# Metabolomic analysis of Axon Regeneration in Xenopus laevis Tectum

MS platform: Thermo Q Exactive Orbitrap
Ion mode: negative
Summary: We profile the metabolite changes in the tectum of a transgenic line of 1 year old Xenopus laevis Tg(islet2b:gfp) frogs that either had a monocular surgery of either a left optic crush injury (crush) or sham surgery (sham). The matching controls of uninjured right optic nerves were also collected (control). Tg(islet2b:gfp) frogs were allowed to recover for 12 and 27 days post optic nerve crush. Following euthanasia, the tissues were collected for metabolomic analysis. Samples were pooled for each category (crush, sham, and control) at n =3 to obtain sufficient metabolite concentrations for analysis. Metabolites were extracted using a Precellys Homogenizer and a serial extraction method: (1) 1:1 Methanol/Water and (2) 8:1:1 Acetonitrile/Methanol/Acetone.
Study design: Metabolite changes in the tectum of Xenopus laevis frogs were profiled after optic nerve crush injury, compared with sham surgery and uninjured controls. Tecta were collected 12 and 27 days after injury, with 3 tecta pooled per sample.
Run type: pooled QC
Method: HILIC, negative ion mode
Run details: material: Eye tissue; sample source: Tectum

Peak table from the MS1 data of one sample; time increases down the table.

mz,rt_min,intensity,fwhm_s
136.8622,13.20,1.2e5,4
208.0644,13.20,1.1e5,4
201.8017,13.20,9.1e4,4
134.8649,13.20,8.0e4,4
82.9529,13.20,6.4e4,3
105.0182,13.20,6.0e4,4
158.9903,13.20,5.4e4,4
286.0814,13.20,4.8e4,4
256.0497,13.20,4.6e4,4
193.8152,13.20,4.5e4,7
136.8611,13.20,3.8e4,6
218.0933,13.20,3.8e4,4
235.0837,13.20,3.2e4,4
128.9586,13.20,2.6e4,4
180.9725,13.20,2.3e4,5
178.9767,13.20,2.1e4,4
84.9500,13.20,2.1e4,4
82.9707,13.20,2.1e4,4
421.2274,13.20,1.6e4,8
129.9748,13.20,1.4e4,7
113.9879,13.20,1.0e4,4
148.0066,13.20,9.8e3,4
167.9311,13.20,7.2e3,6
186.1031,13.20,7.2e3,5
182.0220,13.20,7.0e3,9
107.9927,13.20,7.0e3,6
381.1607,13.20,6.6e3,6
68.9944,13.20,6.4e3,4
135.9701,13.20,5.7e3,4
167.8359,13.20,5.1e3,5
169.8331,13.20,4.5e3,4
134.8639,13.31,1.4e4,4
160.8411,13.31,1.1e4,4
112.9844,13.39,1.1e5,5
195.8104,13.39,9.3e4,4
221.8520,13.39,6.5e3,7
193.8148,13.39,5.8e3,5
134.8640,13.45,1.6e5,4
162.8383,13.45,1.6e5,6
208.0644,13.45,1.4e5,3
201.8017,13.45,1.2e5,3
80.9736,13.45,7.7e4,3
136.8621,13.45,7.6e4,3
82.9529,13.45,7.5e4,3
257.8194,13.45,6.7e4,5
105.0182,13.45,6.4e4,3
219.8551,13.45,5.8e4,7
123.9011,13.45,4.9e4,5
207.8364,13.45,4.5e4,3
235.0836,13.45,4.4e4,3
256.0496,13.45,4.4e4,4
286.0813,13.45,4.2e4,4
205.8393,13.45,4.1e4,7
218.0933,13.45,4.0e4,3
158.9903,13.45,3.0e4,4
136.8610,13.45,2.8e4,5
180.9725,13.45,2.7e4,3
84.9499,13.45,2.4e4,3
125.8993,13.45,2.3e4,7
119.0339,13.45,2.1e4,3
259.8165,13.45,1.9e4,5
209.8335,13.45,1.7e4,8
421.2274,13.45,1.7e4,7
125.8981,13.45,1.5e4,7
221.8004,13.45,1.5e4,7
258.0467,13.45,1.5e4,3
178.9767,13.45,1.4e4,4
92.9268,13.45,1.4e4,5
94.9239,13.45,1.3e4,6
248.9606,13.45,1.3e4,5
129.9748,13.45,1.3e4,5
138.8592,13.45,1.2e4,5
381.1605,13.45,1.0e4,3
167.9310,13.45,1.0e4,5
140.9119,13.45,1.0e4,6
93.0067,13.45,9.5e3,5
188.8969,13.45,9.2e3,4
148.0065,13.45,9.0e3,4
158.8459,13.45,8.6e3,6
163.8385,13.45,8.1e3,7
203.7987,13.45,7.6e3,5
177.8442,13.45,6.8e3,9
170.8326,13.45,6.8e3,5
182.0220,13.45,6.7e3,5
118.9298,13.45,6.4e3,3
167.8360,13.45,6.4e3,4
135.9700,13.45,6.1e3,4
214.1347,13.45,5.5e3,6
173.0844,13.45,5.1e3,5
200.1188,13.45,4.7e3,6
190.8940,13.45,4.7e3,4
172.8296,13.45,3.6e3,5
105.0182,13.52,1.2e5,4
82.9707,13.52,3.5e4,4
119.0339,13.52,2.5e4,4
107.9927,13.52,1.8e4,4
94.9893,13.52,1.1e4,9
129.9747,13.52,7.6e3,7
82.9529,13.57,8.3e4,7
134.8639,13.57,7.9e4,4
162.8382,13.57,5.4e4,6
91.0009,13.57,7.9e3,15
179.8408,13.57,4.0e3,7
160.8412,13.60,1.1e5,4
235.0836,13.60,1.1e5,7
256.0496,13.60,9.4e4,7
193.8151,13.60,9.3e4,7
218.0932,13.60,8.7e4,6
136.8621,13.60,8.5e4,7
255.8222,13.60,8.0e4,6
82.9707,13.60,7.8e4,7
257.8193,13.60,7.8e4,7
84.9499,13.60,7.7e4,6
123.9010,13.60,7.3e4,7
219.8551,13.60,6.4e4,8
205.8393,13.60,6.0e4,7
207.8364,13.60,5.8e4,7
180.9724,13.60,4.6e4,4
92.0058,13.60,4.5e4,6
128.9586,13.60,4.3e4,4
119.0339,13.60,3.6e4,4
164.8355,13.60,3.6e4,5
119.9459,13.60,3.4e4,7
136.8610,13.60,3.2e4,7
125.8992,13.60,3.2e4,7
167.9310,13.60,3.1e4,5
92.9268,13.60,3.1e4,7
127.0002,13.60,2.9e4,4
259.8164,13.60,2.7e4,7
155.8733,13.60,2.6e4,7
421.2271,13.60,2.6e4,4
161.8414,13.60,2.5e4,7
223.8493,13.60,2.3e4,7
159.8443,13.60,2.2e4,8
125.8981,13.60,2.1e4,7
381.1605,13.60,2.1e4,7
248.9606,13.60,2.1e4,4
158.9902,13.60,1.8e4,8
188.8970,13.60,1.8e4,7
209.9487,13.60,1.7e4,7
209.8334,13.60,1.7e4,8
162.8415,13.60,1.7e4,5
148.0065,13.60,1.6e4,7
94.9239,13.60,1.6e4,7
221.8003,13.60,1.5e4,4
439.6846,13.60,1.5e4,5
441.6815,13.60,1.4e4,6
167.8360,13.60,1.4e4,7
94.9893,13.60,1.3e4,7
223.7983,13.60,1.3e4,9
121.9430,13.60,1.3e4,4
142.9089,13.60,1.3e4,4
186.1031,13.60,1.2e4,8
163.8384,13.60,1.1e4,5
118.9297,13.60,1.1e4,4
190.8940,13.60,1.1e4,7
194.9882,13.60,1.1e4,4
214.1346,13.60,1.1e4,7
135.9700,13.60,1.1e4,8
182.0220,13.60,1.0e4,9
116.0028,13.60,1.0e4,14
127.8963,13.60,1.0e4,8
200.1188,13.60,9.8e3,13
169.8329,13.60,9.6e3,7
116.9274,13.60,8.8e3,10
196.9466,13.60,8.7e3,8
316.9482,13.60,8.7e3,4
177.8441,13.60,8.6e3,7
443.6785,13.60,8.5e3,9
262.9764,13.60,8.1e3,9
117.9999,13.60,8.1e3,8
169.9280,13.60,8.0e3,8
104.9527,13.60,8.0e3,4
113.9878,13.60,7.9e3,8
170.9435,13.60,7.8e3,10
264.9347,13.60,7.7e3,5
437.6875,13.60,7.6e3,7
280.0703,13.60,7.1e3,6
222.0801,13.60,7.0e3,4
166.9148,13.60,6.9e3,5
228.9939,13.60,6.9e3,8
231.0709,13.60,6.9e3,7
173.0844,13.60,6.6e3,4
108.9008,13.60,6.5e3,6
250.1117,13.60,6.2e3,6
330.9639,13.60,6.1e3,8
256.8220,13.60,6.1e3,6
70.9448,13.60,6.0e3,7
238.9317,13.60,5.9e3,5
325.1846,13.60,5.9e3,12
152.8828,13.60,5.9e3,6
144.9226,13.60,5.7e3,7
166.8342,13.60,5.7e3,8
150.8857,13.60,5.6e3,7
253.8269,13.60,5.5e3,6
236.0959,13.60,5.5e3,16
311.1691,13.60,5.4e3,14
197.0380,13.60,5.4e3,5
189.8609,13.60,5.3e3,8
153.8677,13.60,5.2e3,7
217.8598,13.60,5.1e3,9
146.9075,13.60,4.8e3,5
166.8358,13.60,4.8e3,8
157.8700,13.60,4.7e3,6
254.9972,13.60,4.6e3,9
182.9880,13.60,4.6e3,9
231.9315,13.60,4.6e3,6
120.9268,13.60,4.5e3,9
218.8169,13.60,4.4e3,9
88.0028,13.60,4.4e3,15
110.8979,13.60,4.4e3,8
256.9944,13.60,4.4e3,18
89.0232,13.60,4.3e3,9
258.8192,13.60,4.2e3,8
159.8686,13.60,4.2e3,7
145.9489,13.60,4.2e3,9
469.7126,13.60,4.1e3,7
162.9021,13.60,4.1e3,5
467.7156,13.60,4.0e3,5
203.8441,13.60,4.0e3,6
168.9119,13.60,4.0e3,5
163.9879,13.60,3.7e3,5
130.9557,13.60,3.7e3,9
96.9209,13.60,3.5e3,8
184.0190,13.60,3.4e3,9
150.9407,13.60,3.3e3,8
182.9295,13.64,4.2e3,7
134.8639,13.66,1.1e5,5
160.8412,13.66,6.9e4,5
146.9651,13.67,2.9e4,8
180.9724,13.67,2.9e4,4
164.8353,13.67,1.8e4,4
82.9529,13.74,1.0e5,4
105.0182,13.74,7.1e4,4
134.8639,13.74,5.3e4,4
193.8151,13.74,4.5e4,3
162.8382,13.74,4.3e4,4
256.0496,13.74,3.6e4,4
218.0932,13.74,3.6e4,4
221.8522,13.74,2.6e4,4
123.9010,13.74,2.5e4,4
219.8550,13.74,2.2e4,4
92.0058,13.74,1.7e4,4
128.9585,13.74,1.6e4,4
92.9268,13.74,1.5e4,4
119.0339,13.74,1.3e4,4
188.8969,13.74,1.0e4,4
136.8609,13.74,9.6e3,4
134.8935,13.74,9.4e3,6
155.8733,13.74,9.3e3,4
94.9239,13.74,9.1e3,4
125.8981,13.74,9.1e3,4
127.0002,13.74,7.6e3,4
164.8387,13.74,7.6e3,4
381.1604,13.74,7.4e3,4
93.0067,13.74,7.4e3,4
94.9893,13.74,6.9e3,4
190.8940,13.74,5.8e3,4
142.9089,13.74,5.0e3,9
211.0647,13.74,4.8e3,4
167.8359,13.74,4.5e3,4
201.8016,13.81,1.3e5,4
132.8669,13.81,1.2e5,4
235.0836,13.81,1.1e5,4
134.8640,13.81,7.7e4,5
162.8383,13.81,6.8e4,4
255.8222,13.81,5.0e4,4
146.9650,13.81,4.9e4,4
257.8193,13.81,4.4e4,4
207.8364,13.81,3.8e4,4
205.8393,13.81,3.6e4,4
219.8550,13.81,3.5e4,4
173.0907,13.81,3.5e4,4
167.9310,13.81,3.3e4,4
123.9010,13.81,3.3e4,4
119.9459,13.81,3.0e4,4
136.8621,13.81,2.8e4,3
164.8355,13.81,2.6e4,5
107.9927,13.81,2.0e4,4
209.9487,13.81,2.0e4,4
125.8992,13.81,1.6e4,4
180.9724,13.81,1.5e4,4
258.0467,13.81,1.5e4,4
259.8164,13.81,1.5e4,4
129.9748,13.81,1.5e4,7
155.8733,13.81,1.3e4,4
169.9280,13.81,1.2e4,4
223.8492,13.81,1.2e4,5
134.8936,13.81,1.1e4,4
121.9430,13.81,1.1e4,5
209.8334,13.81,1.0e4,7
439.6845,13.81,1.0e4,7
125.8981,13.81,9.4e3,4
421.2272,13.81,8.3e3,4
203.7987,13.81,8.3e3,4
127.0002,13.81,7.7e3,4
186.1031,13.81,6.9e3,4
214.1346,13.81,6.3e3,4
221.8003,13.81,5.6e3,14
158.8459,13.81,4.9e3,4
169.8328,13.81,4.1e3,7
169.8732,13.81,3.7e3,4
223.7983,13.81,3.4e3,3
211.9462,13.81,3.4e3,6
108.9008,13.81,3.3e3,5
235.0835,13.92,9.3e4,4
162.8382,13.92,5.8e4,5
146.9651,13.92,5.7e4,4
193.8151,13.92,4.2e4,3
255.8222,13.92,3.2e4,4
257.8193,13.92,3.2e4,4
119.9459,13.92,3.1e4,4
123.9010,13.92,2.7e4,4
205.8393,13.92,2.6e4,4
167.9310,13.92,2.6e4,4
207.8364,13.92,2.5e4,4
136.8621,13.92,2.5e4,4
219.8551,13.92,2.4e4,4
218.0932,13.92,2.3e4,4
221.8521,13.92,1.9e4,4
259.8164,13.92,1.1e4,4
129.9748,13.92,1.1e4,4
155.8733,13.92,1.1e4,4
121.9430,13.92,1.1e4,4
125.8992,13.92,1.0e4,4
187.8604,13.92,9.1e3,14
136.8609,13.92,8.8e3,4
209.8334,13.92,8.1e3,4
125.8981,13.92,7.9e3,4
248.9605,13.92,7.1e3,4
127.0002,13.92,7.1e3,5
203.7987,13.92,7.0e3,4
223.8492,13.92,6.2e3,4
140.9118,13.92,6.2e3,4
381.1604,13.92,5.8e3,4
439.6845,13.92,5.8e3,4
189.8574,13.92,5.7e3,10
441.6816,13.92,5.6e3,4
124.9830,13.92,5.5e3,5
186.1031,13.92,5.3e3,4
197.8025,13.92,5.0e3,6
214.1346,13.92,5.0e3,4
148.0064,13.92,4.9e3,4
138.8592,13.92,3.9e3,6
150.8858,13.92,3.6e3,5
164.8360,13.95,6.2e3,5
132.8668,14.02,3.1e4,7
80.9736,14.06,1.4e5,4
82.9529,14.06,1.1e5,4
107.9927,14.06,6.6e4,4
160.8412,14.06,5.5e4,15
134.8639,14.06,5.2e4,4
193.8151,14.06,5.2e4,4
162.8382,14.06,5.1e4,4
82.9707,14.06,4.9e4,4
167.9310,14.06,3.9e4,3
92.0058,14.06,3.8e4,4
134.8650,14.06,3.5e4,4
257.8193,14.06,3.5e4,4
218.0932,14.06,3.4e4,4
219.8550,14.06,3.2e4,4
221.8521,14.06,2.6e4,4
173.0907,14.06,2.5e4,5
198.8079,14.06,2.5e4,4
92.9268,14.06,2.3e4,4
256.0496,14.06,2.2e4,4
136.8621,14.06,2.1e4,4
129.9747,14.06,2.1e4,3
196.8109,14.06,2.0e4,4
124.9830,14.06,1.7e4,4
119.0339,14.06,1.6e4,4
94.9239,14.06,1.4e4,4
93.0067,14.06,1.3e4,4
186.8636,14.06,1.2e4,4
85.9983,14.06,1.0e4,5
259.8164,14.06,9.8e3,4
104.9527,14.06,8.2e3,4
197.8024,14.06,7.9e3,5
127.0002,14.06,7.5e3,4
223.8492,14.06,7.3e3,4
258.0466,14.06,6.9e3,5
94.9893,14.06,6.8e3,6
441.6817,14.06,6.6e3,4
140.9118,14.06,5.2e3,4
439.6845,14.06,5.1e3,4
381.1604,14.06,4.7e3,14
218.8168,14.06,4.4e3,12
88.0027,14.06,4.2e3,6
231.0709,14.06,4.2e3,14
163.8385,14.06,4.1e3,4
443.6786,14.06,3.5e3,14
191.8580,14.06,3.4e3,3
105.0181,14.13,5.1e4,6
167.9310,14.13,4.1e4,4
221.8522,14.13,2.7e4,4
187.8605,14.13,2.2e4,8
121.9429,14.13,1.8e4,6
188.8606,14.13,1.2e4,5
135.9700,14.13,7.1e3,4
127.8962,14.13,6.0e3,7
